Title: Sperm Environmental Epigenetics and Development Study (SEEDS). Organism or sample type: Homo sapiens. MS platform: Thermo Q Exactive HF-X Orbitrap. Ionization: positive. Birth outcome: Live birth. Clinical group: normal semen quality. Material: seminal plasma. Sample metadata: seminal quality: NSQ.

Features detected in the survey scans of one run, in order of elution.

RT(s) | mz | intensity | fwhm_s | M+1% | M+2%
157 | 142.0864 | 9.0e5 | 7 | - | -
158 | 136.0619 | 1.9e7 | 4 | - | -
158 | 366.1514 | 3.4e6 | 5 | 34 | -
158 | 444.9596 | 2.9e6 | 6 | - | -
158 | 212.1030 | 2.5e6 | 4 | - | -
158 | 143.0340 | 2.4e6 | 53 | - | -
158 | 195.0766 | 1.9e6 | 5 | - | -
158 | 173.0786 | 1.5e6 | 7 | - | -
158 | 374.1194 | 1.4e6 | 8 | - | -
158 | 592.2755 | 9.8e5 | 4 | 109 | -
160 | 308.6378 | 1.2e7 | 7 | 24 | -
160 | 120.9809 | 9.4e6 | 9 | - | -
160 | 140.0683 | 3.9e6 | 16 | - | -
160 | 250.1110 | 3.8e6 | 4 | - | -
160 | 378.1724 | 2.1e6 | 4 | - | -
160 | 161.0122 | 1.7e6 | 42 | - | -
161 | 111.0234 | 1.4e6 | 81 | - | -
162 | 386.6771 | 1.9e7 | 4 | 34 | -
162 | 406.6733 | 1.7e7 | 4 | 33 | -
162 | 276.7730 | 1.3e7 | 4 | 33 | -
162 | 414.6559 | 1.1e7 | 4 | 29 | -
162 | 98.9188 | 6.9e6 | 4 | - | -
162 | 422.6418 | 5.5e6 | 4 | - | -
162 | 282.0970 | 4.8e6 | 4 | - | -
162 | 422.1380 | 4.6e6 | 4 | - | -
162 | 98.9199 | 3.8e6 | 4 | - | -
162 | 99.0441 | 3.4e6 | 8 | - | -
162 | 281.7612 | 2.8e6 | 4 | - | -
162 | 373.1716 | 1.4e6 | 4 | - | -
162 | 294.1546 | 1.1e6 | 25 | - | -
162 | 129.0547 | 8.9e5 | 14 | - | -
164 | 267.1501 | 9.5e6 | 4 | - | -
164 | 366.6797 | 8.5e6 | 6 | 34 | -
164 | 410.4378 | 4.5e6 | 4 | - | -
164 | 106.0499 | 3.0e6 | 11 | - | -
164 | 249.0539 | 1.1e6 | 7 | - | -
165 | 132.9584 | 1.6e7 | 17 | - | -
165 | 361.1717 | 1.5e7 | 4 | - | -
165 | 148.0394 | 1.1e7 | 6 | - | -
165 | 134.9966 | 9.1e6 | 27 | - | -
